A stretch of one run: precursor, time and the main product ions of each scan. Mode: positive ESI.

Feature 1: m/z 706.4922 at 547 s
81.0364  214
87.0488  306
89.0647  428
99.0855  346
115.0802  319
117.0953  999
133.0895  715
144.0797  370
157.1250  569
175.1366  686
177.1160  318
233.1781  501
389.2501  392
433.2810  212
447.2928  344
491.3181  213
505.3346  420
563.3753  366
607.4015  310
621.4204  288
648.7704  347
649.1060  452
679.4481  250
681.4481  220
685.4114  203
695.4639  220
703.1174  418
703.4577  486

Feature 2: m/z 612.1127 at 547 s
89.0644  271
99.0851  238
115.0794  304
117.0953  600
133.0903  502
157.1250  399
175.1372  500
177.1151  210
233.1763  252
255.1591  222
313.2008  240
331.2074  382
349.1830  371
355.0711  262
371.2455  205
389.2531  916
407.2253  240
447.2893  718
448.2948  233
465.2670  271
476.2942  195
505.3310  444
506.3338  206
523.3066  255
563.3734  542
581.3486  193
610.0632  617
610.3942  999

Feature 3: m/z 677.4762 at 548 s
87.0488  512
89.0645  558
99.0858  460
115.0796  415
117.0957  937
133.0907  999
144.0805  300
157.1265  619
175.1359  660
177.1154  538
233.1773  291
291.2201  206
313.2003  219
349.1872  208
377.2170  220
391.2325  259
419.2616  214
447.2924  320
463.2872  246
505.3358  258
507.3117  238
565.3613  217
579.3734  237
595.3615  224
609.3859  206
637.4135  228
667.4238  230
674.4384  272

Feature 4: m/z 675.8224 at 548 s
87.0502  384
89.0654  487
99.0848  398
115.0796  365
117.0955  999
133.0912  728
144.0801  244
157.1266  362
175.1367  640
177.1157  362
233.1779  375
349.1893  206
363.2005  228
389.2454  263
405.2442  238
419.2629  221
433.2779  205
447.2920  279
505.3348  258
535.3472  216
621.4214  216
623.3985  225
639.3931  216
651.4292  226
667.4160  309
673.4335  251
673.7698  276
674.1048  371

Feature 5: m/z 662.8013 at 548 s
87.0491  345
89.0648  410
99.0849  339
115.0801  320
117.0955  999
133.0900  710
157.1248  522
175.1350  693
177.1166  467
233.1787  345
371.2403  220
389.2478  289
419.2663  240
425.2660  218
447.2947  476
463.2863  223
477.3009  238
493.2992  261
535.3506  231
565.3535  286
623.3964  276
637.4143  230
653.4112  259
659.4323  406
659.6996  359
659.7682  713
659.9460  465
660.4456  216

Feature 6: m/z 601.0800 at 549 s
99.0849  280
115.0800  220
117.0947  677
133.0887  443
157.1209  208
175.1364  653
186.1274  266
255.1622  206
305.1588  299
313.2001  479
331.2102  461
363.1985  245
371.2435  298
389.2557  891
390.2555  225
425.2639  307
429.2793  213
445.2808  226
447.2950  999
454.2868  337
479.2842  210
505.3360  637
506.3445  308
512.3277  255
537.3264  278
563.3792  561
564.3798  210
595.3643  534

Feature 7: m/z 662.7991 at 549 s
87.0488  233
89.0650  363
99.0854  587
115.0794  393
117.0953  999
133.0903  661
144.0810  334
157.1259  261
175.1365  582
177.1155  425
233.1775  340
389.2477  374
391.2318  225
447.2971  380
449.2751  264
505.3354  323
535.3466  269
563.3740  258
565.3568  287
609.3875  243
621.4135  223
623.3965  240
637.4161  326
653.4157  244
659.4313  351
659.6964  331
659.7614  345
659.9471  286

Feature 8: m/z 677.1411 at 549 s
87.0488  365
89.0647  426
99.0842  359
115.0799  401
117.0959  999
133.0903  815
144.0815  236
157.1262  344
166.0939  252
175.1375  842
177.1161  470
233.1778  556
331.2148  183
349.1841  209
389.2542  332
433.2783  218
447.2921  592
491.3123  246
505.3348  495
521.3286  214
549.3526  228
563.3817  352
579.3705  192
607.4013  222
621.4193  248
655.3885  230
673.7681  195
674.1061  184

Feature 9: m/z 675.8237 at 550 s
87.0491  334
89.0648  350
99.0841  420
115.0797  306
117.0954  999
133.0912  637
157.1254  364
175.1367  493
177.1155  283
186.1287  176
233.1794  283
313.2000  188
375.2326  172
389.2495  443
391.2370  175
447.2893  476
448.2993  168
481.2639  190
491.3152  185
505.3346  336
513.3182  195
563.3771  328
597.3423  193
621.4177  319
655.3909  218
673.4420  297
673.7697  289
674.1119  403

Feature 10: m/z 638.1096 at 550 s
81.0359  209
87.0483  388
99.0852  476
103.0434  247
108.0896  218
115.0793  282
117.0962  912
133.0912  393
157.1255  346
175.1374  588
233.1782  303
313.2027  187
331.2120  202
363.1645  254
371.2410  219
389.2528  577
421.2097  187
447.2947  416
454.2681  164
505.3318  399
563.3790  442
595.3356  203
621.4224  244
634.7508  997
635.0862  999
635.1486  164
635.4248  742
635.7545  355

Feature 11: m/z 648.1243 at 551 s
87.0489  344
89.0647  464
99.0850  424
115.0792  433
117.0951  999
133.0898  575
157.1257  427
175.1367  571
177.1158  295
233.1785  345
313.2029  200
361.2192  211
389.2520  372
405.2482  193
407.1917  186
447.2943  375
477.3069  210
505.3279  259
521.3307  297
537.3298  221
563.3729  242
593.3895  200
609.3827  231
621.4197  197
623.4005  189
637.4165  194
644.7539  320
645.0889  346

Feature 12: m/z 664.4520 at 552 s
87.0495  252
89.0656  304
99.0847  357
115.0798  370
117.0951  999
133.0900  427
157.1253  368
166.0943  219
175.1377  488
177.1161  334
233.1787  283
313.2016  266
331.2115  296
371.2375  294
375.2227  242
389.2504  509
433.2657  292
437.2368  294
447.2938  704
491.3044  309
505.3343  626
520.3232  225
549.3566  340
553.3187  272
563.3754  656
609.4127  225
611.3643  253
621.4175  370

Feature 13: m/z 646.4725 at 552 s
87.0490  396
89.0657  431
99.0843  357
117.0954  999
133.0901  800
157.1258  529
175.1357  879
177.1163  346
233.1781  520
313.2014  262
361.2206  242
389.2521  469
419.2660  336
433.2757  311
435.2585  230
447.2914  539
448.2943  237
449.2733  244
477.3091  309
505.3324  341
549.3616  263
563.3715  276
623.4048  302
625.3802  253
637.4168  232
643.1633  477
643.4194  520
644.7592  495

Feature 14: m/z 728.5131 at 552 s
87.0486  216
89.0655  168
99.0847  309
115.0791  223
117.0950  999
133.0901  403
157.1063  337
157.1250  300
175.1366  705
177.1161  197
186.1283  417
215.1480  199
233.1778  381
313.2009  267
331.2134  318
371.2411  232
389.2526  777
390.2554  177
447.2920  874
448.2969  227
505.3347  876
506.3385  180
563.3762  773
564.3783  194
621.4178  676
622.4231  215
679.4583  486
680.4618  170

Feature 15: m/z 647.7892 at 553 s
87.0496  405
99.0850  447
115.0793  386
117.0954  999
133.0899  629
157.1259  332
166.0957  205
175.1361  704
177.1159  297
186.1268  205
233.1789  426
313.2026  214
331.2142  249
371.2361  212
389.2530  523
393.2079  283
447.2922  563
448.2974  204
505.3331  556
509.2914  245
527.3311  221
563.3737  398
567.3345  215
621.4163  311
625.3743  237
644.4089  302
644.7583  403
645.4300  221

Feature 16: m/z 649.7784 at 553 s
89.0654  263
99.0851  391
115.0801  349
117.0951  999
133.0897  589
144.0806  241
157.1251  423
175.1373  828
177.1156  346
233.1781  354
313.1998  284
331.2119  268
389.2536  617
393.2105  306
411.2468  382
433.2753  361
447.2911  826
448.2893  270
498.3077  249
505.3329  676
506.3415  251
527.3318  265
563.3767  488
567.3289  297
621.4179  540
625.3813  429
646.7408  296
647.4194  259

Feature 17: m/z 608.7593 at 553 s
87.0489  453
99.0859  295
115.0801  427
117.0953  973
147.0706  216
157.1047  225
157.1246  402
175.1368  708
186.1289  218
233.1753  402
313.2009  262
331.2102  379
371.2456  253
381.2222  218
389.2544  698
391.1979  288
410.2439  228
447.2905  999
448.2966  237
449.2403  320
503.3191  241
505.3351  712
563.3785  606
565.3156  256
605.3957  394
605.7346  618
606.0688  342
606.4047  330

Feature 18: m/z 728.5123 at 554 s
87.0495  185
89.0642  203
99.0856  358
115.0796  268
117.0950  999
133.0905  353
157.1080  355
157.1263  370
166.0945  161
175.1356  605
177.1166  207
186.1269  351
233.1772  397
291.2170  148
313.1996  334
331.2111  329
371.2430  223
389.2525  772
390.2526  192
447.2937  929
448.2996  199
505.3327  916
506.3380  250
563.3760  620
564.3776  276
621.4157  504
679.4577  557
726.7935  212

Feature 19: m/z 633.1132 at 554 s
81.0362  232
87.0484  458
89.0651  239
99.0840  435
115.0793  605
117.0952  999
133.0893  684
157.1253  440
175.1355  742
233.1778  456
305.1578  229
313.1993  244
349.1875  427
371.2431  335
389.2493  684
419.2600  237
433.2802  232
447.2899  619
465.2705  242
477.3017  233
487.3238  230
505.3327  701
563.3736  410
581.3528  269
621.4152  370
622.4171  282
630.0715  249

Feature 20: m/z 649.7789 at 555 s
99.0849  234
115.0807  283
117.0945  757
133.0902  441
157.1273  298
175.1353  560
233.1775  287
313.2030  371
331.2096  376
371.2419  377
382.2268  235
389.2505  701
393.2113  444
411.2460  278
440.2696  329
447.2940  999
448.2995  251
451.2529  227
469.2917  330
498.3103  311
505.3349  857
527.3327  261
556.3548  259
563.3735  566
567.3336  313
585.3753  233
621.4200  338
625.3771  411

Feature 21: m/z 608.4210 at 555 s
81.0362  91
87.0495  136
99.0858  218
103.0437  94
115.0800  186
117.0954  478
133.0900  181
157.1108  92
175.1376  257
233.1781  153
313.1971  160
331.2097  160
371.2427  123
381.2213  104
389.2510  378
391.1928  90
447.2947  327
449.2396  126
505.3372  333
507.2770  126
563.3759  147
565.3185  92
605.0547  139
605.3984  886
605.7355  999
606.0715  558
606.4093  374
606.7345  216

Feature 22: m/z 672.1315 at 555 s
87.0492  115
99.0862  172
103.0429  140
108.0907  86
115.0792  145
117.0952  315
133.0889  172
157.1275  166
175.1372  304
177.1165  94
233.1776  174
313.1991  125
389.2513  139
447.2933  220
505.3330  159
563.3785  88
621.4257  94
649.4288  192
649.7681  252
650.0952  196
650.4357  83
668.7599  137
669.1033  215
669.4302  999
669.7610  96
669.9311  907
670.0917  95
670.4379  407

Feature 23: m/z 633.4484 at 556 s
87.0491  293
89.0650  261
99.0842  289
115.0795  364
117.0950  999
133.0911  434
157.1247  260
175.1370  699
177.1161  311
233.1782  354
313.2017  245
331.2108  375
349.1855  457
371.2411  242
389.2512  716
407.2276  257
433.2820  230
447.2909  906
465.2678  330
505.3325  946
523.3072  324
563.3764  797
581.3523  298
621.4205  422
622.4186  250
630.0774  238
630.4197  266
631.9070  304

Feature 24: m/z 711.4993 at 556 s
87.0498  330
89.0648  405
99.0850  485
115.0808  404
117.0952  999
133.0895  670
144.0802  266
157.1261  338
166.0957  176
175.1375  702
177.1160  517
233.1774  425
363.2004  172
393.2103  201
405.2468  229
419.2602  175
437.2403  183
447.2920  259
535.3461  174
653.4180  265
653.7778  224
667.4230  185
681.4404  203
695.4559  174
707.7909  174
708.1310  352
708.4608  346
708.7954  207

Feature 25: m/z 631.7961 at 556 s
87.0490  295
89.0648  310
99.0854  382
115.0795  338
117.0956  999
133.0904  427
157.1252  268
175.1368  813
177.1171  284
233.1766  385
313.1998  329
331.2065  335
349.1834  404
389.2523  962
407.2261  357
447.2915  960
448.2952  325
465.2708  223
505.3319  819
523.3110  367
534.3419  227
563.3724  936
581.3508  277
621.4175  727
629.0498  240
629.4107  734
629.7438  810
630.0789  711

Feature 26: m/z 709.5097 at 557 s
87.0491  272
89.0652  255
99.0844  403
108.0904  197
115.0795  306
117.0951  999
133.0904  571
144.0812  314
157.1255  418
166.0957  198
175.1374  643
177.1154  360
233.1781  328
393.2075  193
419.2621  185
437.2390  185
447.2856  260
491.3069  176
505.3256  196
521.3316  182
549.3561  179
563.3749  213
593.3869  194
639.3907  206
697.4362  179
707.2268  375
707.4653  917
707.7935  755

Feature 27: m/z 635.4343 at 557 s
87.0494  262
99.0845  249
117.0952  694
133.0887  404
157.1266  254
175.1363  616
186.1274  234
233.1764  278
313.2003  448
331.2091  387
349.1862  321
371.2426  326
389.2514  872
390.2548  211
407.2259  358
418.2557  418
447.2913  999
448.2965  270
476.2980  227
505.3307  882
534.3411  236
534.8413  223
563.3701  754
564.3772  209
581.3481  328
621.4123  585
622.4255  246
632.4131  218

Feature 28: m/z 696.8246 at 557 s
87.0489  365
89.0652  381
99.0847  477
115.0798  336
117.0952  999
133.0904  687
157.1259  391
175.1368  642
177.1165  443
233.1795  364
349.1870  191
393.2122  189
405.2453  235
435.2576  192
447.2879  229
449.2686  188
463.2888  196
595.3680  193
609.3825  242
623.3989  218
637.4164  219
651.4294  203
653.4095  249
667.4234  197
681.4443  245
693.4502  279
693.7914  393
694.1218  237

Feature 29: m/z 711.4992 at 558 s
87.0493  365
89.0644  306
99.0843  380
115.0805  406
117.0953  999
133.0901  711
144.0815  169
157.1257  284
166.0943  234
175.1363  918
177.1154  388
233.1774  309
389.2495  185
391.2320  168
393.2115  192
447.2958  225
505.3404  270
521.3298  171
535.3433  221
549.3536  190
563.3802  184
593.3839  217
621.4246  169
651.4319  195
681.4444  183
707.7921  239
708.1262  287
708.4670  306

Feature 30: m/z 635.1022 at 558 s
81.0367  193
87.0501  259
99.0847  272
117.0955  803
133.0893  280
157.1096  191
157.1239  193
175.1371  673
233.1755  256
313.2010  315
331.2111  280
349.1838  415
371.2426  258
389.2508  730
407.2289  304
429.2835  198
447.2909  999
448.2953  354
476.2976  273
505.3347  664
506.3401  193
523.3093  199
534.3369  201
563.3746  747
564.3770  263
581.3533  305
621.4156  556
632.4189  237

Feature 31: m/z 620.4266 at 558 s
99.0861  435
115.0797  266
117.0958  890
133.0895  499
157.1075  300
157.1264  298
175.1369  671
177.1170  253
233.1793  382
305.1604  351
313.2000  357
331.2112  367
363.1993  425
367.2237  394
371.2420  267
389.2534  924
390.2547  273
396.2427  257
425.2635  394
447.2945  999
454.2870  306
483.3048  280
505.3366  832
506.3439  255
512.3264  287
541.3510  277
563.3749  662
595.3638  397

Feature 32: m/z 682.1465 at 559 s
87.0497  343
89.0649  276
99.0848  286
115.0791  363
117.0956  999
133.0900  597
144.0817  159
157.1265  398
175.1365  537
177.1155  348
233.1779  221
363.2011  205
389.2518  210
447.2895  234
449.2694  186
463.2840  165
505.3307  185
565.3545  209
579.3718  166
623.3998  173
637.4168  165
651.4311  160
653.4136  157
667.4221  218
678.7784  236
679.1154  338
679.4443  348
679.6901  176

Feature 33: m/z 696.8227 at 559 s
87.0500  301
89.0640  308
99.0852  422
115.0797  287
117.0955  999
133.0896  726
144.0808  201
157.1238  237
175.1371  749
177.1175  410
221.1409  172
233.1787  337
371.2410  179
389.2520  280
447.2935  404
491.3166  226
505.3367  362
549.3607  178
563.3795  240
581.3516  205
593.3845  188
621.4171  194
637.4142  179
667.4272  200
679.4614  222
681.4359  209
693.4510  378
693.7862  179

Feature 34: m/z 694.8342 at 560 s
87.0496  265
89.0644  288
99.0863  240
115.0799  405
117.0951  999
133.0900  628
144.0820  190
157.1254  362
166.0942  176
175.1374  549
177.1167  301
188.1079  159
233.1774  361
389.2505  238
433.2724  316
437.2394  164
447.2936  357
505.3386  342
549.3582  204
563.3788  380
597.3459  187
621.4147  211
669.1091  184
669.4365  171
679.4565  219
692.0818  164
692.7820  579
693.1182  715

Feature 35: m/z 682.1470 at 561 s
87.0493  255
89.0643  289
99.0855  400
115.0801  369
117.0955  999
133.0900  487
144.0815  159
157.1266  418
175.1364  614
177.1162  367
233.1768  340
389.2519  367
405.2500  183
417.2609  157
440.2655  163
447.2891  401
477.3004  160
505.3315  300
549.3560  190
563.3756  213
579.3685  158
621.4183  188
623.3998  171
637.4117  158
669.4008  158
678.7829  302
679.1134  248
679.4524  473

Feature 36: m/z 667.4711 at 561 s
87.0492  539
89.0660  508
99.0849  427
115.0800  540
117.0950  957
133.0903  906
157.1258  393
175.1364  999
177.1155  420
233.1789  571
389.2536  325
391.2315  321
405.2492  398
419.2636  328
435.2580  283
447.2908  407
463.2874  322
505.3276  551
563.3729  342
565.3570  324
593.3860  407
609.3826  316
623.4043  299
637.4092  380
653.4130  298
664.1031  524
664.4399  700
664.7711  375

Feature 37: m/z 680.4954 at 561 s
87.0486  251
89.0651  339
99.0851  324
115.0788  377
117.0953  999
133.0902  477
144.0811  271
157.1253  406
175.1364  710
177.1152  370
233.1767  370
331.2140  202
389.2523  472
433.2743  276
437.2380  295
447.2917  476
463.2857  246
491.3111  231
505.3312  440
549.3561  206
563.3782  341
611.3607  211
621.4191  334
665.4454  211
677.4139  355
678.1066  294
678.4399  315
678.7737  573

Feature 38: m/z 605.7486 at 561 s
87.0494  194
115.0794  263
117.0945  413
133.0890  203
151.0896  203
175.1357  485
233.1785  246
313.2021  284
331.2127  304
371.2399  238
377.2164  317
380.2498  225
389.2539  854
390.2561  276
403.2493  260
432.2683  209
435.2575  275
447.2956  999
448.2976  288
461.2885  248
487.3193  169
490.3147  207
505.3344  496
506.3452  163
519.3281  243
551.3420  287
563.3771  501
603.4113  213

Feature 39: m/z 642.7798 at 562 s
87.0496  384
89.0658  244
99.0857  267
103.0440  259
115.0795  236
117.0946  999
133.0905  272
157.1248  417
175.1377  671
177.1148  218
186.1272  210
233.1782  320
313.2002  251
331.2094  220
377.1812  225
389.2498  440
447.2942  616
461.2807  226
505.3338  529
519.3223  273
548.3382  230
563.3755  409
621.4141  306
639.4210  737
639.7627  900
640.0961  405
640.4166  424
640.9155  313

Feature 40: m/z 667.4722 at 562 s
87.0492  424
89.0647  437
99.0853  377
115.0804  481
117.0954  999
133.0900  640
157.1259  282
175.1371  671
177.1167  319
233.1771  258
313.2020  170
361.2197  184
389.2537  329
405.2475  180
419.2631  185
435.2572  231
447.2908  380
449.2740  205
477.3049  205
505.3378  349
563.3746  324
565.3563  174
593.3922  222
621.4235  265
651.4302  237
664.0994  260
664.4407  362
664.7701  283

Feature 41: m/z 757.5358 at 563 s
87.0494  195
99.0851  330
115.0800  224
117.0951  999
133.0896  268
157.1091  353
157.1244  356
175.1368  673
177.1184  193
186.1279  428
215.1495  199
233.1781  461
313.2018  225
331.2115  248
371.2439  221
389.2519  734
447.2945  995
448.2966  206
505.3352  774
506.3394  284
563.3761  687
564.3799  203
621.4187  607
622.4237  188
679.4630  565
680.4672  216
737.5039  382
738.5063  141

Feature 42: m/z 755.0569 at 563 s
87.0498  214
99.0853  301
115.0795  310
117.0954  999
133.0907  229
157.1083  272
157.1258  363
175.1360  791
177.1172  151
186.1281  377
233.1782  453
244.1701  145
313.2024  164
331.2116  200
371.2411  151
389.2532  570
447.2928  739
448.2980  159
505.3351  641
563.3759  611
564.3805  185
621.4186  501
679.4627  370
680.4656  167
737.5002  327
738.5083  170
751.4860  155
751.8199  150

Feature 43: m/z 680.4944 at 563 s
99.0852  270
115.0795  220
117.0954  542
133.0901  272
157.1259  186
175.1369  449
233.1770  174
313.2013  154
331.2101  148
389.2520  334
404.2415  141
433.2676  167
437.2371  232
447.2930  497
491.3083  214
505.3356  343
520.3226  147
549.3520  203
553.3190  144
563.3780  361
607.3989  143
611.3616  155
621.4178  275
654.4352  152
669.4045  196
678.1074  998
678.4459  999
678.7775  685

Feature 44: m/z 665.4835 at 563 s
87.0499  380
89.0658  307
99.0836  374
115.0792  344
117.0953  999
133.0910  624
144.0805  260
157.1268  426
175.1364  858
177.1143  309
233.1793  341
313.2013  263
331.2099  267
371.2397  303
389.2512  561
393.2099  328
419.2653  264
440.2682  216
447.2946  541
448.2983  203
505.3362  583
563.3761  391
567.3372  220
621.4208  549
625.3792  297
651.4286  222
663.4342  779
663.7667  722

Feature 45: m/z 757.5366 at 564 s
81.0366  154
87.0494  181
99.0857  324
115.0797  276
117.0953  946
133.0902  235
157.1080  410
157.1255  353
175.1365  667
186.1288  413
215.1500  177
233.1783  442
313.2023  270
331.2121  301
371.2426  214
389.2530  714
390.2568  169
447.2947  999
448.2964  217
505.3370  830
506.3398  233
563.3782  778
564.3790  220
621.4208  613
622.4235  232
679.4604  593
680.4654  270
737.5038  407

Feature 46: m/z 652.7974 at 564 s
87.0489  366
89.0652  385
99.0838  376
115.0806  394
117.0953  999
133.0908  650
144.0819  231
157.1263  470
175.1372  797
177.1156  408
233.1779  633
313.2006  267
349.1860  291
389.2496  432
447.2933  537
448.2981  241
477.3037  213
491.3183  250
505.3321  499
507.3144  217
563.3801  405
607.4025  226
621.4166  414
637.4144  233
639.3898  223
649.4336  425
649.7601  455
650.0963  290

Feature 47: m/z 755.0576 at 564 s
87.0491  237
99.0856  327
115.0798  344
117.0960  999
133.0908  237
157.1090  333
157.1258  474
175.1361  995
186.1276  455
215.1508  190
233.1779  652
313.2019  248
331.2107  242
371.2420  194
389.2530  810
390.2567  178
447.2923  878
448.2969  226
505.3355  910
506.3386  234
563.3781  736
564.3831  264
621.4191  655
622.4219  182
679.4626  576
680.4639  215
737.4998  427
751.8173  178

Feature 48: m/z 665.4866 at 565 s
87.0496  204
99.0850  188
115.0791  232
117.0953  753
133.0906  368
157.1266  228
175.1368  550
177.1165  190
233.1778  235
313.2013  169
331.2112  181
371.2404  156
389.2515  511
393.2116  296
411.2482  154
440.2702  203
447.2936  631
451.2526  157
469.2918  185
498.3109  217
505.3322  590
509.2949  181
563.3771  328
567.3381  202
621.4166  385
625.3764  296
663.4299  879
663.7684  999

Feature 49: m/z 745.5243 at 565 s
87.0492  297
89.0648  160
99.0853  423
108.0901  181
115.0800  433
117.0959  999
133.0897  368
157.1260  394
175.1365  662
177.1166  157
233.1772  417
313.2036  186
371.2395  149
389.2534  402
409.2711  180
438.2874  153
447.2942  462
448.2979  155
467.3080  205
505.3358  470
563.3767  375
621.4198  369
679.4584  313
680.4618  168
737.5018  248
742.1472  179
742.4896  213
745.5161  577

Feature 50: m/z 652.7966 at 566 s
87.0486  338
89.0649  308
99.0854  268
115.0794  282
117.0950  999
133.0902  483
144.0819  213
157.1251  286
175.1375  751
186.1288  223
233.1780  279
313.2018  287
331.2130  267
349.1854  375
389.2516  681
407.2271  225
418.2552  251
433.2778  205
447.2928  899
465.2691  213
505.3360  691
534.3433  198
563.3751  594
581.3514  306
621.4188  441
639.3950  454
649.4300  474
649.7629  242

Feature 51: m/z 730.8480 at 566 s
87.0495  440
89.0645  333
99.0856  301
115.0800  509
117.0950  999
133.0903  860
144.0814  251
157.1261  445
175.1363  984
177.1158  519
233.1770  382
349.1862  207
435.2603  208
447.2871  219
477.3017  203
595.3714  200
623.3965  226
667.4305  209
695.4550  242
697.4391  207
711.4529  206
725.4695  222
727.1372  307
727.4752  631
727.8159  523
728.1511  256
728.4966  508
728.9971  391

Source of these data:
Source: Mus musculus
Acquired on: impact
Sample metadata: treatment: uninfected control; infection phase: post; material: feces; extract: 50% methanol; method: LC-MS C18 positive ESI, maXis Impact; health: healthy; latitude and longitude as deposited: 32.84 N, 117.26 W; time: day 7 post-infection
